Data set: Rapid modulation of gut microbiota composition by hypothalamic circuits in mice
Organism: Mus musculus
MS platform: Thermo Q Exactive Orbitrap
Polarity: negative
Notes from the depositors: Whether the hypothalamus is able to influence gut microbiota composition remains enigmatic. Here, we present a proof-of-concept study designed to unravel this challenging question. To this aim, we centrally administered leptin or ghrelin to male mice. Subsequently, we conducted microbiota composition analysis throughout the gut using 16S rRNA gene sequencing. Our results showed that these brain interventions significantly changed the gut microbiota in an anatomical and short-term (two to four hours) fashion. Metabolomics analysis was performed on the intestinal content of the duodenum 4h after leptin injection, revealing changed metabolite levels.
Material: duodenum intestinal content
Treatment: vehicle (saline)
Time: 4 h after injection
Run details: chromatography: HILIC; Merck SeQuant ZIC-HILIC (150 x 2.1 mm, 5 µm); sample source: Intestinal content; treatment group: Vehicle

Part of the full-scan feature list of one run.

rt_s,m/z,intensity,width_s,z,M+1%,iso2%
859,119.9483,1.2e5,48,-,-,-
859,368.1938,8.1e4,19,-,-,-
859,208.9351,7.7e4,42,-,-,-
859,431.1900,5.5e4,19,-,-,-
859,140.0130,5.5e4,83,-,-,-
859,217.9923,5.0e4,51,-,-,-
859,164.8371,4.8e4,35,-,-,-
859,188.9338,4.0e4,112,-,-,-
859,194.9250,3.8e4,51,-,-,-
859,139.0049,3.5e4,83,-,-,-
862,91.0126,1.6e5,29,-,-,-
862,158.0833,1.0e5,22,-,-,-
862,189.8588,7.9e4,45,-,-,-
862,197.9638,5.9e4,48,-,-,-
862,236.0053,3.9e4,48,-,-,-
862,148.9713,3.6e4,42,-,-,-
865,267.1460,4.3e5,13,-,-,-
865,90.9806,3.2e5,29,-,-,-
865,330.1419,1.5e5,13,-,-,-
865,160.8430,1.3e5,42,-,-,-
865,338.1835,1.0e5,13,-,-,-
865,404.1419,8.5e4,13,-,-,-
865,125.0257,5.8e4,61,-,-,-
865,439.2312,2.9e4,16,-,-,-
865,145.0882,2.8e4,42,-,-,-
865,183.0556,2.4e4,35,-,-,-
868,72.9933,6.6e4,71,-,-,-
868,164.9485,5.4e4,35,-,-,-
868,162.9835,3.8e4,39,-,-,-
868,255.0295,3.2e4,32,-,-,-
868,313.0987,3.2e4,13,-,-,-
868,173.0831,2.6e4,32,-,-,-
871,155.0474,1.7e5,80,-,-,-
871,324.1679,6.5e4,19,-,-,-
871,135.0519,4.9e4,54,-,-,-
871,137.0419,3.2e4,26,-,-,-
875,218.0360,1.9e5,32,-,-,-
875,479.1177,8.7e4,22,-,-,-
875,220.0328,6.6e4,26,-,-,-
875,306.0415,3.5e4,29,-,-,-
875,312.0258,2.7e4,22,-,-,-
878,411.1304,7.0e5,19,-,-,-
878,122.9865,2.0e5,16,-,-,-
878,274.0694,1.6e5,16,-,-,-
878,594.1962,1.5e5,16,-,-,-
878,229.0618,6.2e4,13,-,-,-
878,78.9582,6.1e4,26,-,-,-
881,272.0902,5.6e4,26,-,-,-
884,91.0282,3.9e5,13,-,-,-
884,91.0139,1.4e5,61,-,-,-
884,255.0099,9.3e4,35,-,-,-
884,428.1206,6.1e4,19,-,-,-
884,91.0195,5.8e4,22,-,-,-
884,317.0104,4.9e4,22,-,-,-
884,312.9288,4.8e4,29,-,-,-
884,103.0048,4.7e4,74,-,-,-
884,280.0352,4.5e4,22,-,-,-
884,159.0616,3.8e4,45,-,-,-
884,172.0990,3.4e4,67,-,-,-
884,450.2864,2.9e4,42,-,-,-
884,297.1132,2.6e4,80,-,-,-
887,267.1460,4.5e5,13,-,-,-
887,245.0545,2.7e5,32,-,-,-
887,296.0517,2.1e5,32,-,-,-
887,187.0985,4.7e4,80,-,-,-
887,220.9630,4.5e4,35,-,-,-
887,426.2728,3.7e4,13,-,-,-
890,118.0241,4.8e4,112,-,-,-
890,169.0630,2.2e4,22,-,-,-
894,253.1306,2.8e5,13,-,-,-
894,320.1730,1.4e5,19,-,-,-
894,313.0417,3.3e4,16,-,-,-
897,146.9672,7.3e5,13,-,-,-
897,354.1785,3.9e5,10,-,-,-
897,372.2257,3.9e5,13,-,-,-
897,329.2197,1.8e5,13,-,-,-
897,363.2038,1.5e5,19,-,-,-
897,91.0150,1.2e5,64,-,-,-
897,376.1480,9.7e4,13,-,-,-
897,229.0058,7.8e4,54,-,-,-
897,183.0051,5.2e4,67,-,-,-
897,188.9826,5.0e4,35,-,-,-
897,94.9726,4.6e4,29,-,-,-
897,88.0046,3.7e4,22,-,-,-
900,91.0274,4.0e5,29,-,-,-
900,68.9958,3.7e5,51,-,-,-
900,455.2261,1.6e5,13,-,-,-
900,393.2146,1.3e5,13,-,-,-
900,191.0206,6.1e4,42,-,-,-
900,348.0141,5.2e4,29,-,-,-
900,514.2838,4.9e4,29,-,-,-
900,400.2793,4.3e4,32,-,-,-
900,233.9304,4.2e4,26,-,-,-
900,158.0470,2.8e4,32,-,-,-
900,170.0475,2.5e4,42,-,-,-
903,216.9099,7.3e5,16,-,-,-
903,98.9569,4.9e5,13,-,-,-
903,174.9383,4.1e5,10,-,-,-
903,132.8691,4.0e5,74,-,-,-
903,164.9485,3.7e5,26,-,-,-
903,280.0261,3.6e5,19,-,-,-
903,377.9939,2.8e5,10,-,-,-
903,134.8663,2.0e5,77,-,-,-
903,148.0450,1.4e5,35,-,-,-
903,112.9386,1.4e5,16,-,-,-
903,182.9829,1.3e5,45,-,-,-
903,232.9318,1.3e5,38,-,-,-
903,336.8591,1.1e5,13,-,-,-
903,136.8643,9.2e4,80,-,-,-
903,124.9852,7.3e4,16,-,-,-
903,232.8836,6.5e4,13,-,-,-
903,88.9886,5.9e4,80,-,-,-
903,238.8919,5.8e4,10,-,-,-
903,182.9777,4.7e4,22,-,-,-
903,143.0362,4.1e4,106,-,-,-
903,156.0676,3.4e4,128,-,-,-
903,295.2279,3.1e4,42,-,-,-
907,187.9426,1.4e5,48,-,-,-
907,229.9376,8.5e4,35,-,-,-
907,229.0060,7.8e4,19,-,-,-
907,270.9252,6.4e4,13,-,-,-
907,267.9527,5.7e4,32,-,-,-
907,249.9423,5.1e4,38,-,-,-
907,159.9663,3.9e4,32,-,-,-
907,387.2361,3.2e4,13,-,-,-
910,292.1666,2.6e5,13,-,-,-
910,255.0291,3.3e4,29,-,-,-
913,90.9814,3.8e5,35,-,-,-
913,181.9386,2.1e5,32,-,-,-
913,186.9303,7.4e4,22,-,-,-
916,248.9219,2.5e5,22,-,-,-
916,175.0258,2.0e5,26,-,-,-
916,286.1882,1.9e5,35,-,-,-
916,155.0474,1.3e5,29,-,-,-
916,140.0132,3.2e4,22,-,-,-
919,144.0314,1.4e5,16,-,-,-
919,182.9978,1.2e5,99,-,-,-
919,324.1678,1.0e5,13,-,-,-
919,154.9199,5.9e4,42,-,-,-
919,82.9466,5.3e4,150,-,-,-
919,144.0466,5.1e4,160,-,-,-
919,116.9085,3.6e4,58,-,-,-
919,169.0630,3.1e4,22,-,-,-
923,380.1212,2.6e5,13,-,-,-
923,317.1253,2.4e5,13,-,-,-
923,119.0555,3.5e4,25,-,-,-
926,71.0139,2.0e5,192,-,-,-
926,329.2196,1.2e5,35,-,-,-
929,129.0321,4.6e4,93,-,-,-
929,185.0130,3.2e4,35,-,-,-
929,141.0318,2.6e4,51,-,-,-
932,258.1820,6.2e5,16,1,11,-
932,254.0154,2.7e5,13,-,-,-
932,226.9969,2.4e5,16,-,-,-
932,514.2835,2.2e5,10,-,-,-
932,315.2040,1.7e5,13,-,-,-
932,359.2301,1.4e5,19,-,-,-
932,83.0256,1.4e5,96,-,-,-
932,170.8720,5.1e4,35,-,-,-
932,132.0679,4.6e4,22,-,-,-
932,180.9007,4.4e4,38,-,-,-
932,304.2364,3.8e4,73,-,-,-
932,243.0625,3.3e4,77,-,-,-
932,210.9320,2.8e4,29,-,-,-
935,91.0153,1.2e5,45,-,-,-
935,321.1781,4.8e4,16,-,-,-
935,84.0097,3.4e4,32,-,-,-
935,224.0417,2.7e4,29,-,-,-
938,157.0129,1.4e5,48,-,-,-
938,174.0029,1.0e5,35,-,-,-
938,160.9772,8.9e4,38,-,-,-
938,130.9586,5.8e4,45,-,-,-
938,207.9192,5.7e4,51,-,-,-
938,130.9849,5.5e4,45,-,-,-
938,107.9951,4.9e4,48,-,-,-
938,328.2366,2.5e4,38,-,-,-
942,182.9863,3.1e5,54,-,-,-
942,182.9809,9.5e4,74,-,-,-
942,208.9352,6.6e4,45,-,-,-
942,116.9299,5.9e4,96,-,-,-
942,164.9581,4.5e4,70,-,-,-
942,188.9338,3.7e4,16,-,-,-
942,158.8479,3.5e4,22,-,-,-
942,69.0095,3.3e4,99,-,-,-
942,73.9708,3.1e4,195,-,-,-
945,160.8431,5.5e5,35,-,-,-
945,187.8618,5.3e5,51,-,-,-
945,162.8402,4.9e5,35,-,-,-
945,189.8588,3.1e5,51,-,-,-
945,164.8371,1.7e5,26,-,-,-
945,214.8806,1.3e5,29,-,-,-
945,180.9740,1.1e5,54,-,-,-
945,381.1899,9.2e4,19,-,-,-
945,102.9578,8.7e4,51,-,-,-
945,228.9827,8.4e4,26,-,-,-
945,438.2114,6.5e4,13,-,-,-
945,191.8561,5.8e4,32,-,-,-
945,216.8775,5.7e4,32,-,-,-
945,159.8798,5.7e4,19,-,-,-
945,94.9726,5.0e4,38,-,-,-
945,248.9605,4.9e4,42,-,-,-
945,84.9913,3.9e4,93,-,-,-
945,141.9870,3.8e4,45,-,-,-
945,90.9727,3.3e4,29,-,-,-
945,220.9627,2.9e4,48,-,-,-
945,181.0727,2.9e4,32,-,-,-
945,182.9236,2.8e4,38,-,-,-
945,147.9642,2.7e4,26,-,-,-
948,253.1307,7.2e5,13,-,-,-
948,158.9797,6.4e5,48,1,13,-
948,316.1265,1.7e5,13,-,-,-
948,119.9483,1.5e5,51,-,-,-
948,169.0516,1.2e5,96,-,-,-
948,226.9666,8.9e4,38,-,-,-
948,229.0054,8.8e4,38,-,-,-
948,372.2255,7.9e4,16,-,-,-
948,159.9731,4.1e4,48,-,-,-
948,84.9437,3.6e4,90,-,-,-
948,185.8667,3.2e4,48,-,-,-
948,237.9505,3.0e4,29,-,-,-
951,235.9539,1.9e5,45,-,-,-
951,340.1628,1.7e5,13,-,-,-
951,325.2390,3.1e4,64,-,-,-
951,135.0519,2.9e4,29,-,-,-
951,172.8688,2.8e4,29,-,-,-
955,90.9806,2.9e5,19,-,-,-
955,539.2827,1.5e5,13,-,-,-
955,345.2145,1.3e5,16,-,-,-
955,66.0098,9.2e4,135,-,-,-
955,175.9697,6.4e4,38,-,-,-
955,258.9155,5.4e4,70,-,-,-
955,146.9245,3.7e4,48,-,-,-
958,121.0308,3.8e5,13,-,-,-
958,416.2516,8.5e4,19,-,-,-
958,117.0571,5.6e4,231,-,-,-
958,114.9911,5.5e4,109,-,-,-
958,148.9712,4.8e4,45,-,-,-
958,236.0053,4.0e4,70,-,-,-
958,295.2281,3.6e4,38,-,-,-
958,240.9111,2.6e4,45,-,-,-
961,258.1820,6.1e5,13,-,-,-
961,68.9958,3.6e5,45,-,-,-
961,182.9809,1.1e5,103,-,-,-
961,558.3264,7.5e4,13,-,-,-
961,121.9453,6.6e4,48,-,-,-
961,96.0100,5.9e4,70,-,-,-
961,441.2106,5.0e4,13,-,-,-
961,153.0316,3.9e4,70,-,-,-
961,125.0006,3.6e4,35,-,-,-
961,121.0056,3.4e4,26,-,-,-
964,91.0005,6.9e5,41,-,-,-
964,130.0885,6.8e5,13,-,-,-
964,257.0715,3.0e5,13,-,-,-
964,116.0730,1.8e5,19,-,-,-
964,90.9979,1.7e5,41,-,-,-
964,148.0449,1.7e5,51,-,-,-
964,88.0412,1.6e5,13,-,-,-
964,182.9829,1.5e5,45,-,-,-
964,61.9895,4.6e4,54,-,-,-
967,331.1137,3.2e5,13,-,-,-
967,190.0396,2.1e5,13,-,-,-
967,102.0206,1.9e5,61,-,-,-
967,137.0368,1.3e5,22,-,-,-
967,126.0321,1.1e5,48,-,-,-
967,212.0214,1.0e5,16,-,-,-
967,171.0787,8.3e4,38,-,-,-
967,154.9998,8.2e4,38,-,-,-
967,162.0779,7.5e4,16,-,-,-
967,253.9870,6.5e4,19,-,-,-
967,187.0986,5.9e4,112,-,-,-
967,274.0112,4.8e4,19,-,-,-
967,311.2228,3.7e4,19,-,-,-
967,666.1636,2.4e4,22,-,-,-
967,169.0630,2.3e4,35,-,-,-
970,309.1317,8.1e5,13,-,-,-
970,226.0697,6.7e5,16,-,-,-
970,318.1431,5.6e5,13,-,-,-
970,222.0501,4.3e5,19,-,-,-
970,239.0401,3.2e5,19,-,-,-
970,340.1252,2.3e5,13,-,-,-
970,162.0712,2.0e5,13,-,-,-
970,155.0605,1.6e5,16,-,-,-
970,231.0611,1.4e5,16,-,-,-
970,248.0513,9.2e4,16,-,-,-
970,91.0211,7.2e4,61,-,-,-
970,162.0572,6.5e4,106,-,-,-
970,132.0679,5.2e4,122,-,-,-
970,221.0326,5.1e4,13,-,-,-
974,290.0371,5.8e4,16,-,-,-
974,157.0516,3.1e4,29,-,-,-
974,274.0231,2.8e4,22,-,-,-
977,209.0674,2.6e5,35,-,-,-
977,148.0450,1.8e5,26,-,-,-
977,113.0258,5.3e4,427,-,-,-
977,119.0555,4.7e4,55,-,-,-
977,137.0467,4.5e4,80,-,-,-
980,132.8691,2.4e5,13,-,-,-
980,400.2792,6.0e4,83,-,-,-
983,91.0277,3.9e5,54,-,-,-
983,155.0667,1.4e5,10,-,-,-
986,68.9958,3.9e5,29,-,-,-
986,209.0816,1.2e5,16,-,-,-
986,114.0573,4.3e4,45,-,-,-
986,564.5017,3.5e4,16,-,-,-
986,177.0413,3.5e4,42,-,-,-
986,271.2276,2.0e4,29,-,-,-
990,131.0838,6.1e5,16,-,-,-
990,183.1135,4.8e5,13,-,-,-
990,345.2147,2.8e5,16,-,-,-
990,533.1046,2.0e5,16,1,22,-
990,174.1027,1.3e5,13,-,-,-
990,383.1927,1.1e5,29,-,-,-
990,156.0789,7.2e4,16,-,-,-
990,276.1387,6.6e4,22,-,-,-
990,181.0377,5.7e4,106,-,-,-
990,295.2280,4.9e4,93,-,-,-
990,301.1881,4.0e4,16,-,-,-
990,136.0295,2.5e4,35,-,-,-
993,241.0921,4.7e5,19,-,-,-
993,236.1003,2.3e5,19,-,-,-
993,185.0131,9.3e4,19,-,-,-
993,319.0350,5.2e4,16,-,-,-
993,143.0725,4.6e4,42,-,-,-
993,263.1360,3.6e4,13,-,-,-
993,257.0660,3.3e4,13,-,-,-
993,160.0625,3.2e4,77,-,-,-
996,182.9977,1.1e5,39,-,-,-
996,258.0819,1.0e5,19,-,-,-
996,229.0044,9.0e4,71,-,-,-
996,299.0961,5.3e4,26,-,-,-
996,173.0577,5.0e4,128,-,-,-
996,211.0790,4.7e4,13,-,-,-
996,297.2440,2.4e4,13,-,-,-
999,90.9940,1.7e5,23,-,-,-
999,244.1668,1.5e5,10,-,-,-
999,103.0410,1.3e5,581,-,-,-
999,272.1727,8.3e4,16,-,-,-
999,168.0791,6.7e4,13,-,-,-
999,142.9829,6.0e4,90,-,-,-
999,135.9723,5.6e4,51,-,-,-
999,88.0046,4.4e4,118,-,-,-
999,98.0257,3.5e4,26,-,-,-
999,112.0418,3.5e4,26,-,-,-
999,325.2389,3.3e4,32,-,-,-
999,127.0526,3.2e4,42,-,-,-
999,171.0074,2.6e4,32,-,-,-
1002,255.1100,4.5e5,16,1,15,-
1002,91.0132,1.4e5,23,-,-,-
1002,148.0449,1.3e5,32,-,-,-
1002,573.2105,5.9e4,13,-,-,-
1002,164.9486,5.4e4,125,-,-,-
1002,240.9112,5.1e4,13,-,-,-
1002,114.0209,3.2e4,23,-,-,-
1006,140.9874,3.8e5,269,-,-,-
1006,225.0999,3.6e5,16,-,-,-
1006,187.8618,3.2e5,13,-,-,-
1006,189.8589,2.3e5,13,-,-,-
1006,160.8431,2.2e5,13,-,-,-
1006,248.9221,1.1e5,16,-,-,-
1006,214.8807,9.6e4,16,-,-,-
1006,315.2041,8.1e4,13,-,-,-
1006,154.0587,4.0e4,19,-,-,-
1009,90.9809,3.9e5,29,-,-,-
1009,568.3106,1.9e5,19,1,30,-
1009,288.0949,1.1e5,23,-,-,-
1009,160.0415,6.8e4,74,-,-,-
1009,118.0242,4.4e4,64,-,-,-
1009,125.0006,3.1e4,23,-,-,-
1012,172.9588,1.1e5,19,-,-,-
1012,386.2413,1.0e5,16,-,-,-
1012,255.0099,6.4e4,19,-,-,-
1012,262.9896,3.1e4,42,-,-,-
1016,145.0995,5.6e5,19,-,-,-
1016,235.9540,4.6e5,19,-,-,-
1016,154.0634,2.8e5,16,-,-,-
1016,90.9827,1.5e5,29,-,-,-
1016,208.9353,1.2e5,29,-,-,-
1016,291.0285,9.3e4,13,-,-,-
1016,185.0132,7.9e4,13,-,-,-
1016,213.0868,7.0e4,23,-,-,-
1016,274.1773,4.9e4,32,-,-,-
1016,236.9538,4.7e4,131,-,-,-
1019,91.0287,2.9e5,19,-,-,-
1019,304.2359,3.4e4,61,-,-,-
1019,666.1634,2.5e4,22,-,-,-
1019,182.9231,2.3e4,39,-,-,-
1022,68.9958,3.7e5,19,-,-,-
1022,244.1668,2.0e5,13,-,-,-
1022,124.0086,1.3e5,16,-,-,-
1025,235.9266,8.9e4,26,-,-,-
1025,514.2834,8.9e4,22,-,-,-
1025,254.0155,8.5e4,45,-,-,-
1025,113.0500,6.0e4,80,-,-,-
1025,306.0769,2.8e4,32,-,-,-
1028,91.0274,4.1e5,48,-,-,-
1028,225.1000,3.5e5,13,-,-,-
1028,299.9194,5.5e4,16,-,-,-
1028,146.9246,4.7e4,61,-,-,-
1028,401.2916,4.3e4,138,-,-,-
1028,114.9912,4.0e4,38,-,-,-
